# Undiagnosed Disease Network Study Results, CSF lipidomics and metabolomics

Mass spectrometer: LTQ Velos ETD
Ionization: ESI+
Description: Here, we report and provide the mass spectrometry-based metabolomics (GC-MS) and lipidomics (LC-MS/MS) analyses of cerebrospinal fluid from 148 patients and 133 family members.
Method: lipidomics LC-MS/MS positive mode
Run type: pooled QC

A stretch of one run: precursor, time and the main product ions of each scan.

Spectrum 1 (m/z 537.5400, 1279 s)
281.316 = 100;
282.257 = 17;
299.311 = 31;
519.575 = 10

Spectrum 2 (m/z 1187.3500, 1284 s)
445.440 = 30;
650.655 = 20;
844.558 = 27;
989.964 = 27;
1071.552 = 24;
1092.782 = 21;
1102.671 = 100;
1128.640 = 21;
1157.887 = 23;
1169.730 = 74

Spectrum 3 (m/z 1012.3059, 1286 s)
149.045 = 18;
225.044 = 15;
237.080 = 71;
267.000 = 24;
281.052 = 38;
285.010 = 35;
299.062 = 28;
341.018 = 51;
355.071 = 100;
359.030 = 31

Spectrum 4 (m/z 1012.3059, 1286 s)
281.053 = 19;
341.018 = 10;
355.068 = 33;
371.060 = 13;
429.061 = 70;
445.089 = 13;
503.057 = 66;
961.805 = 10;
963.123 = 100;
977.158 = 23

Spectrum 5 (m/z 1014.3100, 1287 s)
237.080 = 100;
281.051 = 59;
285.010 = 51;
341.018 = 53;
342.020 = 27;
343.016 = 25;
355.071 = 74;
356.071 = 37;
357.068 = 39;
359.029 = 28

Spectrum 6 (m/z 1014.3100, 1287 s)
355.054 = 23;
429.070 = 37;
430.115 = 26;
431.082 = 25;
503.051 = 30;
504.072 = 22;
505.161 = 34;
964.282 = 29;
965.224 = 100;
979.135 = 28

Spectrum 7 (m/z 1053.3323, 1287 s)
733.545 = 25;
821.751 = 33;
965.212 = 32;
968.338 = 71;
993.784 = 25;
995.763 = 28;
1009.784 = 26;
1035.167 = 62;
1036.038 = 100;
1036.784 = 33

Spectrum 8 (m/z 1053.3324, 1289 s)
356.274 = 50;
709.271 = 100;
729.389 = 44;
815.636 = 75;
899.392 = 65;
905.560 = 86;
995.530 = 98;
997.676 = 69;
1038.066 = 72;
1038.802 = 67

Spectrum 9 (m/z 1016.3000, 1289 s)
225.042 = 37;
237.080 = 94;
239.075 = 37;
281.050 = 51;
299.063 = 40;
341.022 = 35;
343.017 = 42;
355.069 = 86;
356.073 = 52;
357.068 = 100

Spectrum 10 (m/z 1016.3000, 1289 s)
429.027 = 21;
430.110 = 21;
431.068 = 36;
432.227 = 15;
504.135 = 17;
505.184 = 29;
507.149 = 15;
966.455 = 38;
967.267 = 100;
981.346 = 21

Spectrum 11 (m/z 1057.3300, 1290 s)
598.519 = 40;
713.703 = 52;
907.596 = 38;
954.805 = 39;
956.795 = 42;
972.654 = 75;
997.794 = 91;
1030.768 = 40;
1039.798 = 100;
1048.496 = 91

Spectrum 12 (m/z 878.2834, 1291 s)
237.068 = 17;
607.165 = 5;
828.588 = 17;
829.234 = 100

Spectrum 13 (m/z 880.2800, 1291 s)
163.061 = 5;
237.080 = 100;
238.081 = 25;
239.077 = 23;
311.099 = 5

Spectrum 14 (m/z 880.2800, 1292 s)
237.077 = 11;
830.666 = 23;
831.294 = 100

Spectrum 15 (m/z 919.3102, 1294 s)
309.208 = 9;
769.025 = 9;
818.455 = 28;
834.492 = 43;
859.717 = 35;
860.609 = 100;
861.629 = 79;
866.582 = 12;
900.890 = 10;
901.748 = 24

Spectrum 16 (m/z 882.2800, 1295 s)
163.061 = 5;
237.080 = 100;
238.080 = 45;
239.076 = 62;
240.077 = 11;
311.099 = 5;
313.096 = 5

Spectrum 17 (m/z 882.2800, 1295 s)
237.107 = 7;
239.134 = 5;
832.381 = 14;
833.267 = 100

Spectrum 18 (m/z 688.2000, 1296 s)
149.045 = 31;
221.085 = 35;
223.081 = 31;
341.019 = 34;
342.019 = 32;
343.016 = 100;
344.016 = 40;
345.014 = 37;
357.069 = 55;
361.027 = 58

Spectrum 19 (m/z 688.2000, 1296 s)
343.017 = 14;
356.065 = 8;
357.049 = 22;
358.079 = 9;
359.102 = 9;
429.066 = 16;
430.140 = 25;
431.074 = 100;
432.076 = 64;
433.076 = 84

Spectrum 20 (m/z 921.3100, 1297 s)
554.548 = 14;
621.577 = 11;
835.715 = 55;
836.654 = 40;
860.893 = 100;
861.776 = 85;
862.736 = 68;
863.884 = 19;
903.619 = 55;
904.800 = 18

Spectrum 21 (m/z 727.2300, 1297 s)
546.825 = 34;
603.471 = 24;
669.452 = 23;
682.702 = 33;
683.648 = 95;
684.676 = 21;
708.988 = 46;
709.745 = 40;
710.495 = 100;
718.180 = 22

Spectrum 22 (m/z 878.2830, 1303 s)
237.034 = 16;
607.092 = 4;
818.646 = 16;
819.576 = 6;
828.561 = 17;
829.254 = 100;
860.497 = 5

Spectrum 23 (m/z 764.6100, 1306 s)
184.000 = 100;
185.023 = 24;
186.012 = 9

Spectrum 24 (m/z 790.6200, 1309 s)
184.029 = 100;
185.053 = 25;
186.060 = 8;
790.631 = 11

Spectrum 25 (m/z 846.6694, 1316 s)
504.423 = 83;
506.458 = 33;
759.164 = 19;
786.695 = 20;
787.660 = 49;
788.710 = 100;
810.774 = 36;
811.712 = 18;
828.800 = 22;
829.689 = 20

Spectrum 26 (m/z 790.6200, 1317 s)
184.015 = 100;
184.996 = 26;
186.038 = 11

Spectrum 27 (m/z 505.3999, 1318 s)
267.259 = 9;
350.857 = 12;
399.438 = 11;
445.345 = 33;
447.220 = 75;
448.203 = 10;
487.425 = 56;
488.423 = 30;
496.824 = 100;
497.441 = 90

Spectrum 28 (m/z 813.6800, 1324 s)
184.065 = 100;
185.031 = 28;
186.052 = 11;
754.569 = 6;
795.719 = 33;
796.656 = 8;
813.672 = 9

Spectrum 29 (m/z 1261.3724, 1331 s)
859.488 = 40;
975.855 = 56;
1177.176 = 100;
1177.916 = 43;
1182.010 = 40;
1202.818 = 76;
1204.384 = 69;
1218.383 = 67;
1227.015 = 47;
1244.260 = 65

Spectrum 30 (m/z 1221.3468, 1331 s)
355.087 = 24;
356.220 = 17;
429.215 = 21;
504.197 = 18;
1136.968 = 15;
1170.979 = 19;
1186.244 = 36;
1187.239 = 100;
1203.984 = 24;
1204.876 = 15

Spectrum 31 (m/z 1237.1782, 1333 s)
1026.952 = 5;
1101.061 = 23;
1115.198 = 29;
1130.524 = 17;
1131.274 = 53;
1189.056 = 100;
1202.990 = 39;
1205.119 = 18;
1220.249 = 7;
1221.180 = 52

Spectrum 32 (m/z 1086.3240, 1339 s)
355.045 = 44;
356.247 = 26;
430.211 = 16;
503.302 = 16;
1001.658 = 23;
1002.801 = 23;
1029.395 = 17;
1038.022 = 100;
1043.624 = 18;
1052.504 = 25

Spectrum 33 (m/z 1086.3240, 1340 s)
281.170 = 18;
355.016 = 24;
428.874 = 21;
503.144 = 39;
577.187 = 25;
1001.616 = 21;
1036.884 = 100;
1037.564 = 38;
1049.561 = 30;
1051.102 = 50

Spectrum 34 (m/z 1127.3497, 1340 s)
778.679 = 63;
807.597 = 65;
826.628 = 100;
861.995 = 34;
967.113 = 74;
1002.957 = 67;
1091.806 = 48;
1093.115 = 38;
1095.978 = 73;
1110.831 = 85

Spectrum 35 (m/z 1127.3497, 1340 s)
323.853 = 24;
681.429 = 41;
695.173 = 34;
765.463 = 31;
818.166 = 27;
823.002 = 26;
857.411 = 24;
1039.060 = 32;
1108.619 = 28;
1109.808 = 100

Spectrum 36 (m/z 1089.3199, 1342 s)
281.177 = 67;
489.874 = 47;
506.315 = 68;
586.166 = 71;
725.462 = 48;
1003.546 = 82;
1004.729 = 89;
1038.093 = 58;
1040.162 = 100;
1072.195 = 68

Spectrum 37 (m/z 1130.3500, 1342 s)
356.986 = 22;
505.338 = 100;
517.370 = 22;
566.077 = 26;
904.845 = 20;
928.217 = 22;
1076.822 = 22;
1079.633 = 42;
1094.758 = 40;
1112.140 = 32

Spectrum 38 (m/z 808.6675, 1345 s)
184.074 = 100;
185.078 = 28;
186.079 = 13;
198.090 = 44;
262.253 = 44;
263.257 = 29;
300.043 = 8;
625.574 = 45;
749.548 = 11;
790.468 = 21

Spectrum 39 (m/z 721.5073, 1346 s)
174.153 = 19;
184.074 = 100;
186.136 = 23;
193.005 = 22;
314.702 = 23;
602.675 = 19;
638.815 = 20;
703.557 = 27

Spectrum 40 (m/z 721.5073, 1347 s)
607.475 = 23;
636.289 = 37;
661.598 = 65;
662.888 = 33;
663.634 = 34;
665.376 = 26;
685.275 = 39;
702.628 = 35;
703.607 = 100;
704.441 = 37

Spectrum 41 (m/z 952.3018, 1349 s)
237.090 = 15;
681.231 = 6;
902.637 = 18;
903.336 = 100

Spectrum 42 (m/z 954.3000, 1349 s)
163.061 = 4;
223.064 = 4;
237.080 = 100;
238.080 = 25;
239.076 = 18;
311.099 = 5

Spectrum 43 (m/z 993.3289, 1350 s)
696.882 = 9;
831.070 = 31;
905.084 = 100;
907.746 = 12;
933.176 = 19;
935.079 = 13;
935.744 = 30;
974.801 = 11;
975.769 = 43;
976.750 = 15

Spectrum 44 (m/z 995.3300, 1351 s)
833.260 = 18;
866.227 = 10;
906.141 = 20;
907.054 = 100;
934.724 = 10;
936.737 = 13;
937.980 = 12;
965.956 = 11;
976.900 = 14;
977.843 = 19

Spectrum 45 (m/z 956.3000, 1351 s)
163.061 = 5;
223.064 = 5;
237.080 = 100;
238.080 = 46;
239.076 = 51;
240.077 = 9

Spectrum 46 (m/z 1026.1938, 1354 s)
772.544 = 7;
773.527 = 10;
906.091 = 16;
994.025 = 100;
1008.966 = 4;
1010.083 = 21

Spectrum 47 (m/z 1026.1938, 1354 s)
374.180 = 7;
744.527 = 5;
771.591 = 17;
772.574 = 44;
773.573 = 9;
905.060 = 19;
993.107 = 100;
1008.580 = 7;
1009.219 = 18

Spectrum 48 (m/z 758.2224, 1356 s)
147.066 = 18;
149.045 = 53;
221.085 = 47;
225.043 = 24;
281.052 = 100;
299.062 = 59;
341.019 = 68;
355.071 = 43;
359.029 = 43;
415.038 = 54

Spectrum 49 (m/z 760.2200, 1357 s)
281.050 = 93;
282.052 = 47;
283.015 = 45;
298.971 = 16;
429.076 = 38;
430.079 = 33;
431.064 = 43;
503.067 = 51;
504.105 = 71;
505.071 = 100

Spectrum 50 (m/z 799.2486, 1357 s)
184.074 = 100

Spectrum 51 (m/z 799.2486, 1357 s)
184.052 = 100;
547.451 = 11;
738.905 = 16;
739.716 = 46;
740.725 = 8;
780.652 = 8;
781.788 = 21

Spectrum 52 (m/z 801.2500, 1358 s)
168.003 = 4;
184.074 = 100;
185.077 = 13;
197.777 = 5;
255.191 = 4;
310.716 = 5;
325.091 = 5;
468.689 = 5;
596.674 = 4;
795.116 = 5

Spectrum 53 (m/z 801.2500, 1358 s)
184.056 = 100;
185.162 = 10;
547.363 = 6;
548.304 = 11;
549.408 = 6;
564.525 = 5;
741.682 = 5;
765.513 = 6;
782.813 = 18;
783.764 = 13

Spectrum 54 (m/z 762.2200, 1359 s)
280.985 = 70;
282.026 = 52;
283.016 = 85;
431.069 = 66;
432.062 = 34;
432.999 = 30;
504.076 = 40;
505.095 = 100;
506.078 = 77;
507.047 = 80

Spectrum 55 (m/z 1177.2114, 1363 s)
953.220 = 8;
965.385 = 8;
967.235 = 15;
1041.094 = 64;
1071.334 = 8;
1129.295 = 66;
1142.768 = 45;
1143.425 = 100;
1145.290 = 17;
1161.224 = 29

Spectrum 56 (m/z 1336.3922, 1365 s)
1001.558 = 32;
1008.108 = 37;
1171.025 = 51;
1249.183 = 100;
1252.595 = 64;
1270.547 = 70;
1276.892 = 54;
1277.869 = 58;
1301.279 = 38;
1320.469 = 36

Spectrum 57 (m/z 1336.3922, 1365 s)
972.534 = 47;
988.807 = 37;
1079.593 = 44;
1206.645 = 37;
1214.715 = 37;
1217.546 = 73;
1247.608 = 57;
1250.827 = 100;
1275.706 = 75;
1299.435 = 66

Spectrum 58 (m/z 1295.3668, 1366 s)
341.107 = 23;
355.067 = 27;
429.197 = 47;
430.156 = 32;
652.210 = 34;
1110.807 = 35;
1211.536 = 36;
1224.888 = 30;
1260.619 = 52;
1261.297 = 100

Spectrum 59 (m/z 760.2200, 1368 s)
149.045 = 60;
184.074 = 100;
221.085 = 42;
281.052 = 65;
283.050 = 35;
299.062 = 41;
341.019 = 47;
342.019 = 28;
343.016 = 30;
417.035 = 32

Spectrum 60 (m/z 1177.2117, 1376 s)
509.384 = 100;
510.318 = 26;
774.120 = 24;
1032.876 = 33;
1062.895 = 32;
1095.666 = 27;
1119.753 = 34;
1152.645 = 31;
1159.917 = 42;
1161.062 = 71

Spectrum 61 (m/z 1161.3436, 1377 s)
281.092 = 16;
356.097 = 19;
429.328 = 16;
799.824 = 16;
878.612 = 11;
1030.887 = 10;
1113.142 = 100;
1124.698 = 11;
1145.201 = 14;
1146.401 = 21

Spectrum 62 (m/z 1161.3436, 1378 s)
281.165 = 12;
355.148 = 26;
356.175 = 28;
429.057 = 17;
503.175 = 37;
504.055 = 42;
1111.678 = 46;
1112.435 = 100;
1124.259 = 13;
1126.200 = 48

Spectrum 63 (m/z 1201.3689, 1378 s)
852.154 = 71;
871.173 = 65;
914.657 = 75;
918.731 = 52;
1019.939 = 92;
1052.802 = 68;
1078.953 = 90;
1166.041 = 100;
1167.809 = 53;
1184.164 = 93

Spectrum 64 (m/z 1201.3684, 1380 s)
793.697 = 25;
836.818 = 38;
837.873 = 38;
838.892 = 38;
1033.750 = 21;
1141.652 = 100;
1144.074 = 21;
1182.933 = 32;
1184.102 = 72;
1184.708 = 24

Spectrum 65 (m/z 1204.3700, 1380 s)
780.505 = 60;
835.879 = 100;
870.394 = 60;
1076.689 = 61;
1115.846 = 67;
1117.031 = 71;
1141.883 = 63;
1148.283 = 60;
1155.633 = 62;
1186.916 = 70

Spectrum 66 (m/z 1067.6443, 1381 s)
143.059 = 5;
263.897 = 5;
322.233 = 5;
340.762 = 5;
573.539 = 5;
787.331 = 14;
843.392 = 74;
899.457 = 97;
955.519 = 100;
1011.580 = 18

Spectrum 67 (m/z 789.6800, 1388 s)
184.047 = 100;
185.056 = 25;
186.021 = 9;
733.327 = 11;
771.698 = 24

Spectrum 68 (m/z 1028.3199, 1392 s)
163.061 = 4;
223.064 = 6;
237.080 = 100;
238.080 = 24;
239.076 = 15;
311.099 = 6

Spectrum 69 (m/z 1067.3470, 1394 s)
955.538 = 16;
1011.585 = 100

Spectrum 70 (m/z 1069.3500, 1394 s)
740.731 = 15;
759.525 = 24;
760.549 = 19;
784.484 = 16;
785.719 = 20;
787.568 = 37;
788.577 = 87;
957.506 = 19;
1013.645 = 100;
1061.287 = 34

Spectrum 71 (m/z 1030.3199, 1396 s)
223.064 = 6;
237.080 = 100;
238.080 = 37;
239.076 = 37;
240.078 = 6;
311.099 = 4

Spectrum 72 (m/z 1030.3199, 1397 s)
237.045 = 4;
776.612 = 8;
979.655 = 9;
980.556 = 38;
981.342 = 100

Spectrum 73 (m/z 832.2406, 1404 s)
149.045 = 30;
221.085 = 49;
225.043 = 15;
281.052 = 50;
285.010 = 18;
299.062 = 30;
341.019 = 27;
355.071 = 100;
359.029 = 17;
415.038 = 25

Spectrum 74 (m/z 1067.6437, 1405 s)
899.458 = 20;
955.520 = 100;
1011.584 = 11

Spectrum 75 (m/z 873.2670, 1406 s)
309.329 = 100;
797.728 = 15;
798.879 = 15;
810.776 = 14;
812.844 = 17;
813.675 = 29;
814.643 = 15;
838.636 = 20;
854.886 = 20;
855.685 = 28

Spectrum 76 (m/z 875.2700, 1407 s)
456.883 = 34;
529.331 = 32;
621.788 = 31;
719.717 = 26;
723.298 = 20;
788.491 = 21;
815.839 = 47;
816.672 = 70;
839.629 = 22;
857.947 = 100

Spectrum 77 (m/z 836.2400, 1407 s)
149.045 = 47;
221.085 = 59;
223.081 = 34;
281.051 = 42;
283.049 = 42;
343.015 = 27;
355.071 = 62;
356.071 = 58;
357.068 = 100;
358.069 = 36

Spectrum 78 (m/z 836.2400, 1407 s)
281.061 = 16;
283.080 = 15;
355.107 = 47;
356.127 = 48;
357.083 = 100;
358.080 = 38;
359.116 = 31;
431.167 = 14;
505.165 = 17;
819.135 = 20

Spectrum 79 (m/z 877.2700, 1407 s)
441.262 = 19;
551.644 = 31;
570.950 = 30;
694.816 = 26;
817.505 = 35;
818.596 = 23;
840.622 = 23;
841.424 = 41;
859.822 = 100;
860.828 = 100

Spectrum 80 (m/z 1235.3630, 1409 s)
355.219 = 20;
429.082 = 35;
430.128 = 17;
431.208 = 27;
503.289 = 15;
1176.147 = 14;
1185.759 = 30;
1187.285 = 100;
1200.762 = 13;
1201.557 = 19

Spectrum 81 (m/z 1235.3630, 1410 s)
342.033 = 7;
355.044 = 16;
356.323 = 7;
429.094 = 28;
430.193 = 16;
503.205 = 7;
1177.096 = 7;
1186.150 = 100;
1200.241 = 18;
1218.107 = 6

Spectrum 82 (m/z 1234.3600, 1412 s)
281.014 = 22;
355.023 = 34;
371.110 = 15;
429.114 = 69;
503.048 = 43;
1149.065 = 14;
1149.842 = 15;
1184.585 = 51;
1185.415 = 100;
1205.760 = 14

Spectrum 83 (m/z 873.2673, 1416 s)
309.331 = 42;
634.726 = 21;
652.695 = 34;
796.683 = 90;
797.751 = 40;
813.681 = 74;
814.602 = 100;
815.560 = 23;
854.704 = 32;
855.635 = 37

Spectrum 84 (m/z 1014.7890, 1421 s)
120.966 = 100;
282.280 = 73;
374.208 = 60;
375.211 = 26;
402.239 = 29;
491.255 = 23;
492.257 = 18;
662.557 = 20;
732.505 = 16;
760.534 = 30

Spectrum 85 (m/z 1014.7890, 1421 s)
282.215 = 100;
310.254 = 24;
374.093 = 13;
402.168 = 8;
731.477 = 13;
732.496 = 36;
733.557 = 19;
759.509 = 20;
760.498 = 65;
761.588 = 21

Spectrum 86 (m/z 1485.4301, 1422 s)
1058.882 = 24;
1137.302 = 19;
1267.721 = 20;
1275.723 = 23;
1385.249 = 28;
1400.199 = 100;
1425.304 = 34;
1427.075 = 47;
1467.312 = 40;
1468.392 = 31

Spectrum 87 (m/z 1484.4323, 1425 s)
1036.640 = 53;
1368.560 = 39;
1383.740 = 50;
1399.512 = 100;
1400.266 = 57;
1422.271 = 47;
1425.149 = 40;
1426.058 = 62;
1427.271 = 51;
1466.777 = 67

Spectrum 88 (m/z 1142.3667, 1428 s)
700.989 = 33;
703.279 = 31;
798.565 = 39;
1053.178 = 31;
1068.361 = 60;
1085.136 = 100;
1093.861 = 38;
1103.743 = 33;
1125.975 = 90;
1129.375 = 51

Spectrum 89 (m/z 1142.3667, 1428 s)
547.332 = 26;
787.587 = 33;
797.751 = 100;
825.569 = 21;
984.764 = 23;
986.250 = 32;
992.984 = 20;
1057.043 = 24;
1103.112 = 34;
1124.858 = 31

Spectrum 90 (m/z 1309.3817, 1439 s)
281.014 = 15;
355.125 = 26;
355.998 = 8;
429.067 = 26;
430.195 = 16;
431.259 = 18;
503.082 = 23;
1222.056 = 10;
1261.257 = 100;
1275.341 = 36

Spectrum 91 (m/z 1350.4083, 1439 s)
381.059 = 100;
577.108 = 56;
1031.049 = 81;
1043.677 = 54;
1048.846 = 91;
1235.808 = 63;
1292.787 = 66;
1305.762 = 100;
1314.220 = 63;
1332.378 = 70

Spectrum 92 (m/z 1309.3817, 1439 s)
355.177 = 39;
429.127 = 41;
430.212 = 34;
503.290 = 29;
504.003 = 25;
578.289 = 23;
1258.567 = 29;
1259.593 = 58;
1260.512 = 100;
1273.500 = 29

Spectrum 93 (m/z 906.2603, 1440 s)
149.045 = 41;
221.085 = 72;
225.043 = 34;
281.052 = 55;
285.010 = 26;
299.062 = 34;
341.019 = 89;
355.071 = 100;
359.029 = 54;
429.090 = 32

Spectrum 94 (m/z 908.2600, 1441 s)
149.045 = 70;
221.085 = 100;
225.043 = 48;
281.052 = 64;
341.019 = 80;
343.017 = 45;
355.071 = 99;
356.072 = 46;
357.069 = 56;
359.029 = 56

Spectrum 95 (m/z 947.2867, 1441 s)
173.222 = 26;
184.074 = 100;
190.809 = 28;
200.063 = 27;
535.404 = 26;
604.870 = 27;
639.837 = 27;
711.659 = 26;
718.389 = 31;
856.843 = 26

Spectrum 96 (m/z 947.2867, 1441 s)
761.471 = 38;
861.449 = 41;
862.694 = 56;
864.747 = 42;
887.976 = 32;
889.072 = 49;
889.901 = 39;
928.922 = 100;
929.905 = 59;
930.878 = 83

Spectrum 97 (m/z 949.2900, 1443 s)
726.269 = 43;
751.662 = 26;
863.822 = 46;
888.716 = 74;
890.577 = 27;
910.752 = 50;
911.653 = 35;
913.557 = 38;
931.880 = 100;
932.703 = 50

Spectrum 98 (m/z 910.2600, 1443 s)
343.021 = 19;
355.165 = 40;
356.053 = 27;
357.064 = 44;
358.113 = 20;
429.052 = 41;
430.069 = 59;
431.066 = 100;
432.036 = 50;
433.051 = 39

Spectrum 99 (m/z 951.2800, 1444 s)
311.352 = 59;
533.313 = 16;
867.413 = 14;
890.676 = 17;
891.448 = 24;
901.554 = 16;
912.695 = 22;
914.712 = 15;
932.788 = 24;
933.882 = 100

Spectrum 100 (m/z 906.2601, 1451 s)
149.045 = 44;
221.085 = 71;
225.043 = 34;
281.052 = 53;
285.010 = 26;
299.062 = 33;
341.018 = 88;
355.071 = 100;
359.029 = 55;
429.090 = 27

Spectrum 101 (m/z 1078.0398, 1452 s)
120.966 = 52;
268.848 = 32;
271.176 = 35;
556.039 = 33;
635.521 = 43;
684.062 = 32;
733.510 = 100;
992.578 = 34;
1048.688 = 32;
1060.697 = 47

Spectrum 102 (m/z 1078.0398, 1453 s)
465.568 = 11;
466.487 = 10;
709.417 = 16;
731.515 = 9;
732.492 = 46;
733.611 = 100;
734.696 = 11;
1031.030 = 7;
1059.844 = 17;
1060.737 = 11

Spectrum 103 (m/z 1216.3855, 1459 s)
577.580 = 49;
881.220 = 100;
892.805 = 49;
1099.011 = 68;
1131.739 = 58;
1132.540 = 61;
1158.060 = 86;
1160.003 = 51;
1177.421 = 52;
1198.969 = 84

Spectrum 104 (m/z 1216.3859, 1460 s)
1085.804 = 45;
1098.196 = 42;
1104.307 = 44;
1144.122 = 53;
1155.919 = 65;
1158.694 = 100;
1177.895 = 39;
1178.953 = 49;
1197.993 = 38;
1198.787 = 52

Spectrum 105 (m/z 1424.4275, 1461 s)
726.514 = 25;
992.788 = 35;
1065.235 = 31;
1075.149 = 67;
1099.112 = 36;
1275.311 = 59;
1318.644 = 42;
1335.053 = 55;
1352.221 = 37;
1407.857 = 100

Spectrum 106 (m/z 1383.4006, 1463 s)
354.971 = 17;
356.057 = 18;
429.130 = 33;
430.151 = 22;
431.193 = 31;
503.047 = 20;
504.170 = 17;
1334.430 = 52;
1335.259 = 100;
1350.231 = 23

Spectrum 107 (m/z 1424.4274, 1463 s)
1142.015 = 40;
1290.055 = 57;
1322.475 = 65;
1339.759 = 41;
1366.006 = 47;
1370.981 = 58;
1372.374 = 100;
1381.084 = 40;
1387.603 = 47;
1393.155 = 71

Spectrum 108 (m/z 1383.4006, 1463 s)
341.007 = 19;
355.179 = 48;
429.114 = 31;
578.157 = 17;
651.237 = 15;
1318.547 = 20;
1322.819 = 17;
1333.684 = 81;
1334.428 = 100;
1348.369 = 38

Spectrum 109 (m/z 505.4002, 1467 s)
283.069 = 21;
417.143 = 18;
420.278 = 11;
445.269 = 24;
447.277 = 10;
468.809 = 11;
487.388 = 38;
488.507 = 28;
496.857 = 100;
497.512 = 47

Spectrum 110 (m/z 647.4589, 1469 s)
147.118 = 1;
189.165 = 1;
347.179 = 7;
385.231 = 2;
403.241 = 2;
441.294 = 18;
442.297 = 5;
591.399 = 4;
592.403 = 2;
647.461 = 100

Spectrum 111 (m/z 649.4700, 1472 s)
347.178 = 7;
348.182 = 8;
386.234 = 3;
404.245 = 2;
441.293 = 11;
442.297 = 25;
443.300 = 7;
592.402 = 7;
593.406 = 3;
649.467 = 100

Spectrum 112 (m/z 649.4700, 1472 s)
347.336 = 4;
385.356 = 6;
386.406 = 9;
441.405 = 49;
442.363 = 100;
443.357 = 9;
591.664 = 6;
592.519 = 39

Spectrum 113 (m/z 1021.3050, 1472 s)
282.304 = 51;
663.778 = 76;
936.775 = 32;
960.995 = 100;
961.825 = 61;
984.462 = 43;
985.766 = 39;
996.469 = 48;
1002.965 = 84;
1003.888 = 96

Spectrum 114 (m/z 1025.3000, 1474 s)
665.599 = 52;
805.261 = 52;
836.829 = 48;
852.454 = 35;
937.208 = 38;
964.246 = 36;
965.606 = 100;
969.734 = 43;
1006.773 = 60;
1008.244 = 100

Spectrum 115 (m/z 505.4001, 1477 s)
253.142 = 12;
281.030 = 29;
282.106 = 9;
283.068 = 42;
301.024 = 8;
417.120 = 16;
445.196 = 9;
487.356 = 23;
488.310 = 22;
497.078 = 100

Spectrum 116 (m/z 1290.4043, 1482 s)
723.843 = 44;
843.476 = 51;
963.934 = 94;
1080.060 = 46;
1103.279 = 91;
1187.388 = 50;
1237.867 = 75;
1239.950 = 44;
1262.618 = 76;
1273.285 = 100

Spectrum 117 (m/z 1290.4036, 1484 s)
881.968 = 49;
949.700 = 48;
1129.122 = 44;
1171.990 = 32;
1205.056 = 100;
1221.492 = 33;
1247.878 = 38;
1258.959 = 40;
1272.001 = 92;
1272.956 = 60

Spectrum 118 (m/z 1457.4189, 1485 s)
355.195 = 26;
429.112 = 35;
430.275 = 23;
503.074 = 27;
1335.281 = 18;
1351.277 = 20;
1408.229 = 48;
1409.163 = 100;
1423.538 = 37;
1441.226 = 14
